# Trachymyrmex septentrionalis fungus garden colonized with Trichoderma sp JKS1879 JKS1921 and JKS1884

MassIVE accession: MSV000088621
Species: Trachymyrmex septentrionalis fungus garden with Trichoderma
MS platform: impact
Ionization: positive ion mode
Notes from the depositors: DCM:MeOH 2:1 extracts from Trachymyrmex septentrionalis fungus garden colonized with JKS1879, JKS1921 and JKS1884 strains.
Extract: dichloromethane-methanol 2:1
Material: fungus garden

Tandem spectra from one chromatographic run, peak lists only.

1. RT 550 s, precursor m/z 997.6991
335.2154 54
557.3434 60
629.3679 80
669.3994 94
739.4775 72
757.4937 80
758.4866 53
781.4851 99
782.4853 62
851.5613 51
869.5785 66
909.6097 100
910.6129 47
997.6974 79

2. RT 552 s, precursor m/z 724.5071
206.1916 55
493.2524 35
495.2670 43
511.2585 74
549.3115 62
567.3215 100
568.3206 32
605.3759 83
606.3757 37
623.3835 75
624.3919 34
661.4347 71
679.4467 51
680.4517 37

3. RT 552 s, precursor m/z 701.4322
109.1043 2
151.1159 2
195.1401 2
217.1635 2
250.1724 2
277.2097 2
287.2621 2
333.2357 2
435.3283 2
508.5686 2
529.3772 2
686.5185 2
699.5266 8
701.4298 100

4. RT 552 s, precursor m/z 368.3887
100.0806 1
130.1279 1
130.1623 9
172.1672 1
256.2626 3
257.2715 1
282.3159 1
284.3327 2
300.3332 1
312.2861 1
312.3257 18
313.3279 5
366.3686 6
368.3867 100

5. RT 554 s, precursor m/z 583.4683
116.0762 13
128.0752 32
130.0909 27
156.0676 27
227.1395 10
241.1580 24
287.1606 100
296.3311 18
300.3262 15
324.3609 16
424.3705 13
580.6350 71
581.6452 59
583.4630 11

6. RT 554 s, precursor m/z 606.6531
267.2596 3
284.3327 5
296.3294 6
300.3310 5
323.3290 8
324.3152 3
326.3737 3
340.3923 5
352.3939 5
353.4040 2
590.6512 5
604.6304 4
604.6760 4
606.6547 100

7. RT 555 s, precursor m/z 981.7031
335.2208 23
669.4727 31
741.4951 52
765.4882 30
781.5145 27
805.5268 27
852.5938 24
853.5735 28
875.6036 26
893.6130 100
894.6195 49
895.6172 26
963.6918 24
981.6962 79

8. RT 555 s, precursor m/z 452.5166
200.2361 3
282.3105 3
284.3263 2
300.3258 47
301.3281 6
452.5176 100

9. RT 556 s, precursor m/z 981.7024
335.2182 31
701.4697 36
723.4912 35
741.4911 78
742.4927 33
765.4916 68
766.4904 39
835.5690 44
853.5820 100
854.5834 52
875.6050 36
893.6122 98
894.6211 66
981.6988 93

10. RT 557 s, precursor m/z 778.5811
137.0972 7
209.1188 5
251.2000 7
275.1839 7
275.2044 6
313.2749 7
434.3146 5
437.3344 6
521.3699 6
618.4212 5
706.6313 9
707.6417 6
776.6146 7
778.5810 100

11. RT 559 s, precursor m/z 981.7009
541.3492 36
725.4610 76
726.4724 40
741.4929 70
742.4910 34
765.4896 48
835.5632 42
836.5715 42
853.5790 100
854.5891 77
891.6047 51
892.6001 35
893.6162 64
981.7075 86

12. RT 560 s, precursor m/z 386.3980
282.3145 77
283.3166 14
284.3308 88
285.3351 12
300.3257 100
301.3278 12
368.3857 22

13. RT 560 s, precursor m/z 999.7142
240.0602 29
335.2194 30
337.1608 26
433.2586 26
453.3067 28
557.3430 28
645.4031 29
781.4985 63
823.5319 36
824.5390 33
893.6101 34
911.6212 100
912.6180 69
999.7153 99

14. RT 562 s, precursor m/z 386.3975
282.3148 90
283.3190 14
284.3298 99
285.3347 19
300.3253 100
301.3278 19
368.3857 18

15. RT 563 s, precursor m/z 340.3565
95.0898 2
96.0945 4
100.0797 2
123.1198 5
151.1586 2
168.1923 3
186.0846 2
224.2341 2
252.2628 2
266.2815 2
322.3456 11
323.3653 2
338.1917 2
340.3553 100

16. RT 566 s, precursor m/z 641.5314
109.1056 2
145.1013 1
173.1200 2
283.1743 2
309.3251 2
310.3089 9
311.3133 2
327.3273 2
337.2657 2
473.3606 2
497.2863 2
502.2997 1
639.4185 1
641.5302 100

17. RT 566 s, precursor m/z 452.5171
149.0303 1
149.1324 1
200.2418 2
208.1508 1
282.3144 2
284.3297 3
285.3204 1
298.3109 1
300.2517 2
300.3257 17
301.3251 5
354.8207 1
380.3882 1
452.5169 100

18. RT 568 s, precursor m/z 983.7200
181.0485 38
629.4052 23
643.4216 23
741.4855 43
853.6116 26
854.5706 29
855.5995 28
878.6330 25
893.6174 26
895.6263 72
896.6393 54
965.7061 23
981.6990 32
983.7095 100

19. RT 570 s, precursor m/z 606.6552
267.2696 6
282.3118 2
284.3299 4
296.3060 2
296.3247 5
297.3357 2
298.3099 3
310.3101 3
323.3327 5
352.3928 10
353.3991 3
590.6703 2
604.6619 5
606.6566 100

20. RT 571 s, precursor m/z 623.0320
300.3243 9
329.9595 10
331.9512 9
393.9726 29
413.9762 13
415.9760 13
455.9878 13
475.9926 22
477.9868 38
540.0061 86
541.0117 14
558.0174 28
620.7052 100
623.0322 76

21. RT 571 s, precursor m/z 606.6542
267.2689 6
284.2888 3
285.3309 2
296.3318 9
300.3242 3
323.3338 6
325.2096 3
352.3929 7
495.2643 3
590.6580 3
604.5223 2
604.6358 3
604.6733 4
606.6541 100

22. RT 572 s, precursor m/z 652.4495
383.1425 14
439.2006 40
440.2027 12
495.2650 100
496.2657 31
551.3279 44
552.3298 17
607.3923 22
608.3953 10
648.7350 4
649.7416 8
650.7451 5

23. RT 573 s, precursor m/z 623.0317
300.3234 8
351.9583 8
393.9694 19
413.9755 8
415.9723 9
455.9855 18
475.9949 16
477.9895 36
495.2617 10
540.0051 66
541.0040 14
558.0181 17
620.7078 100
623.0320 73

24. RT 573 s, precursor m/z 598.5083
116.0764 7
128.0731 11
130.0892 10
156.0669 5
213.1207 3
227.1404 11
273.1450 29
274.1488 5
452.4016 4
594.6889 7
595.6174 4
595.6794 17
596.6898 5
598.5101 100

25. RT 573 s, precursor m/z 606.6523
267.2700 6
296.3326 7
323.3342 7
352.3914 7
383.1390 7
439.1994 12
440.2065 6
495.2689 18
496.2611 3
551.3214 3
552.3370 4
590.6535 6
604.6265 4
606.6556 100

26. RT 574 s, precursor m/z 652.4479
125.0978 7
282.2820 7
383.1458 10
439.2001 32
440.2045 9
495.2658 100
496.2701 19
551.3234 46
552.3301 16
607.3820 18
608.3931 14
648.7395 10
649.7437 36
650.7350 8

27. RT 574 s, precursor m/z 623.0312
300.3261 14
331.9533 7
333.9487 8
393.9720 18
413.9777 7
415.9683 10
455.9862 16
475.9917 16
477.9908 26
540.0045 73
541.0086 6
558.0179 20
620.7054 100
623.0326 65

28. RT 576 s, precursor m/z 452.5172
110.0758 1
181.1364 2
200.2429 1
228.2661 1
280.3017 1
282.3138 2
284.3275 3
300.2564 2
300.3251 19
301.3232 3
325.3630 1
356.3855 2
366.3640 1
452.5167 100

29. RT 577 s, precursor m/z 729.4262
201.1285 9
233.1543 20
441.2161 11
497.2779 100
498.2821 31
499.2834 5

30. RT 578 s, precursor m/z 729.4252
175.1144 4
201.1284 7
233.1531 27
319.2253 4
441.2146 18
497.2767 100
498.2791 27
499.2846 8
